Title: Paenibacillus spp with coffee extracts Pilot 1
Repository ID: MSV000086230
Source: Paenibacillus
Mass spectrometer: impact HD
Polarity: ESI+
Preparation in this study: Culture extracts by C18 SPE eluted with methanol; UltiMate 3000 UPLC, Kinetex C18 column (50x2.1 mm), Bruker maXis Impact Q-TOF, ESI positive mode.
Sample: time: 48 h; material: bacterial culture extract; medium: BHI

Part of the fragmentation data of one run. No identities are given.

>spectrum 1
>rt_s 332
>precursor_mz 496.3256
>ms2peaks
* (496.3253 100)
* (495.2992 2)
* (495.8032 1)

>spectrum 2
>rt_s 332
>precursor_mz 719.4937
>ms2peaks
* (719.4935 100)
* (696.4252 8)
* (717.4752 8)
* (696.0926 7)
* (696.7607 6)
* (133.0572 3)
* (697.0969 2)
* (715.9533 2)
* (177.0890 2)
* (716.4510 1)
* (89.0246 1)
* (666.7394 1)
* (717.4006 1)
* (667.0776 1)
* (697.4323 1)
* (144.0502 1)
* (716.9576 1)
* (717.9528 1)
* (716.0948 1)
* (667.4143 1)
* (166.0655 1)
* (677.4411 1)
* (681.7529 1)
* (679.4437 1)
* (221.1197 1)
* (80.0182 1)
* (715.4580 1)
* (124.0514 1)

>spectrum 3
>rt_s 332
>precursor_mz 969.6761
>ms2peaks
* (969.6760 100)
* (967.6217 2)
* (967.1061 2)
* (966.6088 1)

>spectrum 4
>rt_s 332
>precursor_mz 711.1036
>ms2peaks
* (711.1022 100)
* (681.4197 6)
* (133.0571 5)
* (682.0820 5)
* (681.7509 5)
* (177.0881 5)
* (708.9488 4)
* (708.4467 4)
* (144.0494 4)
* (666.7386 4)
* (166.0656 4)
* (667.0740 3)
* (89.0239 3)
* (667.4090 2)
* (709.4458 2)
* (188.0810 2)
* (652.4001 2)
* (682.4212 2)
* (679.4455 1)
* (709.0950 1)
* (221.1169 1)
* (652.0662 1)
* (667.7524 1)
* (232.1112 1)
* (696.4221 1)
* (696.0920 1)
* (210.0935 1)
* (375.1934 1)

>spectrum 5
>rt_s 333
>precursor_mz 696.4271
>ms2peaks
* (696.4267 100)
* (693.4410 8)
* (693.9446 6)
* (133.0564 5)
* (667.0763 5)
* (666.7419 5)
* (144.0495 4)
* (694.4435 4)
* (667.4117 3)
* (177.0898 3)
* (89.0244 3)
* (652.0640 3)
* (652.3983 2)
* (166.0651 2)
* (652.7336 2)
* (188.0816 2)
* (210.0958 2)
* (157.0966 1)
* (694.0707 1)
* (221.1185 1)
* (667.7429 1)
* (232.1111 1)
* (428.2097 1)
* (254.1255 1)
* (681.7482 1)
* (375.1914 1)
* (289.1435 1)
* (331.1599 1)

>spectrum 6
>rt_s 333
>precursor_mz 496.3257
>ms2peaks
* (496.3249 100)
* (495.3172 2)
* (495.8159 1)

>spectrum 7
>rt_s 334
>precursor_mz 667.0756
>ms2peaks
* (667.0750 100)
* (664.9256 5)
* (664.4263 5)
* (133.0566 4)
* (637.7258 4)
* (177.0884 4)
* (665.4258 3)
* (188.0804 3)
* (144.0500 3)
* (637.3890 3)
* (166.0650 3)
* (89.0243 3)
* (638.0590 2)
* (623.0483 2)
* (622.7090 2)
* (635.4142 1)
* (244.1104 1)
* (652.3992 1)
* (289.1486 1)
* (652.0628 1)
* (232.1116 1)
* (221.1184 1)
* (664.7299 1)
* (635.9188 1)
* (613.3478 1)
* (377.2014 1)

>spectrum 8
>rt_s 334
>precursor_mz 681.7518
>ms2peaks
* (681.7499 100)
* (679.4391 17)
* (679.9435 12)
* (678.4172 8)
* (678.9158 7)
* (652.0641 6)
* (637.3881 5)
* (133.0562 5)
* (652.3969 4)
* (177.0890 4)
* (166.0657 3)
* (637.7226 3)
* (89.0248 3)
* (652.7325 3)
* (144.0487 3)
* (221.1209 2)
* (188.0806 2)
* (638.0633 2)
* (679.0677 1)
* (653.0592 1)
* (649.9183 1)
* (667.0731 1)
* (333.1754 1)
* (622.7114 1)
* (289.1463 1)
* (623.0477 1)
* (638.3920 1)
* (649.4100 1)

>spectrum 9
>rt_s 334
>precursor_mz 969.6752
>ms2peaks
* (969.6750 100)
* (967.1107 5)
* (966.6073 5)
* (967.6237 4)
* (967.6500 4)
* (968.1140 2)
* (428.2026 1)

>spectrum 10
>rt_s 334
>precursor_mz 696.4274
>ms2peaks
* (696.4262 100)
* (693.4406 28)
* (693.9409 23)
* (694.4406 9)
* (652.4006 9)
* (667.0789 9)
* (652.0655 8)
* (133.0573 6)
* (666.7396 5)
* (166.0649 4)
* (667.4083 4)
* (177.0882 4)
* (89.0245 3)
* (144.0488 3)
* (652.7347 3)
* (637.3922 3)
* (622.7192 3)
* (188.0813 2)
* (623.0493 2)
* (232.1137 2)
* (694.7563 2)
* (638.0604 2)
* (681.4111 1)
* (254.1267 1)
* (637.7300 1)
* (131.0405 1)
* (221.1184 1)
* (667.7470 1)

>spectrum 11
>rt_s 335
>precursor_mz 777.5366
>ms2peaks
* (777.5364 100)
* (774.5042 1)
* (775.0065 1)

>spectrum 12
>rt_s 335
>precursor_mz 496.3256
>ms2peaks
* (496.3253 100)
* (244.1488 1)
* (483.3560 1)
* (352.3091 1)
* (354.3115 1)
* (226.1363 1)
* (86.0612 1)
* (155.0550 1)
* (136.0480 1)
* (184.8620 1)
* (494.3999 1)

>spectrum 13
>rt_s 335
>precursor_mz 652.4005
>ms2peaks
* (652.3989 100)
* (649.4124 37)
* (649.9140 24)
* (650.4177 13)
* (244.1111 10)
* (133.0567 4)
* (622.7134 4)
* (623.0479 4)
* (177.0877 4)
* (144.0492 4)
* (608.0368 3)
* (166.0657 3)
* (89.0245 2)
* (623.3892 2)
* (188.0795 2)
* (608.3758 2)
* (620.9097 2)
* (245.1150 1)
* (620.4053 1)
* (613.3889 1)
* (637.3901 1)
* (440.2442 1)
* (650.7297 1)

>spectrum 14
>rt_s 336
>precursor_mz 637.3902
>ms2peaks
* (637.3893 100)
* (634.3911 32)
* (635.4127 31)
* (634.8911 23)
* (133.0565 5)
* (144.0496 4)
* (605.3823 3)
* (177.0875 3)
* (608.3704 3)
* (565.3417 3)
* (608.0331 3)
* (188.0820 3)
* (166.0652 3)
* (601.3547 3)
* (593.3615 2)
* (89.0249 2)
* (608.7073 2)
* (634.7059 2)
* (635.3120 2)
* (634.0294 2)
* (221.1167 1)
* (635.0377 1)
* (333.1726 1)

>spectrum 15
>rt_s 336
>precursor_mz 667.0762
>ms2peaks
* (667.0743 100)
* (664.4318 7)
* (637.3887 5)
* (622.7122 5)
* (637.7231 5)
* (177.0889 4)
* (623.3730 4)
* (133.0580 4)
* (144.0485 4)
* (89.0245 3)
* (664.9233 3)
* (166.0664 3)
* (188.0822 3)
* (665.4354 3)
* (664.7258 2)
* (635.4069 2)
* (623.0497 2)
* (638.0585 2)
* (664.0565 2)
* (519.2603 2)
* (638.3963 2)
* (565.3436 2)
* (229.1349 2)
* (608.0359 2)
* (663.9175 2)
* (638.7223 2)
* (631.3864 2)
* (244.1129 2)

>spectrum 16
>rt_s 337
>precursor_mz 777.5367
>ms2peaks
* (777.5367 100)
* (774.5077 1)
* (775.0043 1)

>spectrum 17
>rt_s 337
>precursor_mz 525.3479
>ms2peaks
* (525.3469 100)
* (229.1360 1)
* (495.3172 1)
* (117.0609 1)

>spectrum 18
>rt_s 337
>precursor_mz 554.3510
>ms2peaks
* (554.3514 100)
* (525.3502 9)
* (525.8503 4)
* (326.1947 2)
* (117.0225 2)
* (133.0568 1)
* (229.1331 1)
* (245.0956 1)
* (70.0258 1)
* (496.3224 1)
* (120.0498 1)
* (524.3169 1)
* (551.3501 1)
* (343.1832 1)
* (518.3380 1)
* (136.0478 1)
* (385.1692 1)

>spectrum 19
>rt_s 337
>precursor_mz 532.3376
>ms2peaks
* (532.3371 100)
* (496.3261 38)
* (496.8268 21)
* (497.3280 9)
* (229.1363 6)
* (117.0597 3)
* (495.3173 3)
* (363.1655 3)
* (117.0254 2)
* (155.0551 2)
* (530.3394 2)
* (131.0433 2)
* (497.8159 2)
* (495.8231 2)
* (127.0562 2)
* (123.0861 2)
* (530.3001 1)
* (116.0382 1)
* (227.0835 1)
* (458.3850 1)
* (419.2294 1)
* (307.0987 1)

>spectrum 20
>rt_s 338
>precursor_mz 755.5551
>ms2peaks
* (157.0968 100)
* (752.5003 55)
* (752.9911 38)
* (99.0469 29)
* (753.5039 29)
* (115.0439 23)
* (117.0596 16)
* (344.1708 15)
* (158.1006 12)
* (754.0024 11)
* (751.5098 9)
* (215.1448 6)
* (97.0305 6)
* (81.0323 5)
* (751.9783 5)
* (215.1178 5)
* (251.1692 5)
* (588.3001 4)
* (212.0829 3)
* (227.0797 3)
* (725.9011 3)
* (726.4257 3)
* (217.1162 3)

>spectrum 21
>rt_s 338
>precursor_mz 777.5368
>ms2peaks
* (777.5364 100)
* (774.5070 1)

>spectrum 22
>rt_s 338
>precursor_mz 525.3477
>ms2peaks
* (525.3473 100)
* (229.1369 1)

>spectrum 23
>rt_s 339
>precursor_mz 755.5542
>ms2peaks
* (157.0966 100)
* (752.4982 63)
* (752.9950 46)
* (99.0468 32)
* (753.4938 30)
* (115.0438 21)
* (117.0617 16)
* (344.1710 11)
* (753.9850 10)
* (175.1107 8)
* (158.0991 7)
* (751.5207 7)
* (751.9661 6)
* (226.1008 5)
* (215.1447 5)
* (81.0317 4)
* (588.3005 4)
* (100.0492 4)
* (227.0851 4)
* (159.1101 3)
* (217.1135 3)
* (722.4702 3)
* (97.0294 3)

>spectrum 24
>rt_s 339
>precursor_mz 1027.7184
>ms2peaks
* (1027.7173 100)
* (1025.6676 2)
* (827.4423 1)
* (828.4386 1)

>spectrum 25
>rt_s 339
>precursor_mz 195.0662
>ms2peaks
* (138.0381 100)
* (110.0396 32)
* (195.0675 23)
* (123.0118 20)
* (109.0075 7)
* (83.0232 7)
* (124.0830 4)
* (154.0476 4)
* (70.0260 4)
* (98.0269 3)

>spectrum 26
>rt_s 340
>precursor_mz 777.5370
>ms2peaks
* (777.5367 100)
* (774.5005 1)

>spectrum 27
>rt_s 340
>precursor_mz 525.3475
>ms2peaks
* (525.3474 100)
* (524.3221 2)
* (524.8239 1)

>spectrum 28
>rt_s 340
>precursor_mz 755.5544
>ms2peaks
* (752.4924 100)
* (157.0958 97)
* (752.9927 56)
* (99.0473 26)
* (753.5052 24)
* (115.0440 24)
* (344.1729 21)
* (751.9727 20)
* (117.0605 13)
* (753.9953 10)
* (158.0996 9)
* (751.5218 8)
* (722.9638 7)
* (751.4654 7)
* (722.4667 7)
* (175.1071 6)
* (215.1173 6)
* (363.1595 5)
* (217.1126 5)
* (588.3020 5)
* (97.0343 4)
* (718.9203 4)
* (724.4658 4)
* (215.1435 4)
* (521.2565 4)
* (101.0629 3)
* (166.0645 3)
* (525.3470 3)

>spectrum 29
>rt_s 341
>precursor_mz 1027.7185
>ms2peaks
* (1027.7180 100)
* (1025.6647 1)
* (827.4337 1)
* (828.4278 1)

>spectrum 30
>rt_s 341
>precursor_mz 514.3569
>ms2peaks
* (447.2876 100)
* (117.0598 79)
* (175.1089 70)
* (389.2409 68)
* (505.3307 41)
* (331.1987 27)
* (363.1598 26)
* (313.1902 26)
* (371.2296 25)
* (429.2809 22)
* (473.3086 20)
* (307.0942 19)
* (233.1539 18)
* (255.1383 18)
* (283.2502 18)
* (115.0476 17)
* (496.3131 17)
* (251.0302 16)
* (157.1012 14)
* (245.0959 14)
* (390.2531 14)
* (512.5020 13)
* (214.9460 13)
* (506.3372 13)
* (511.8331 12)
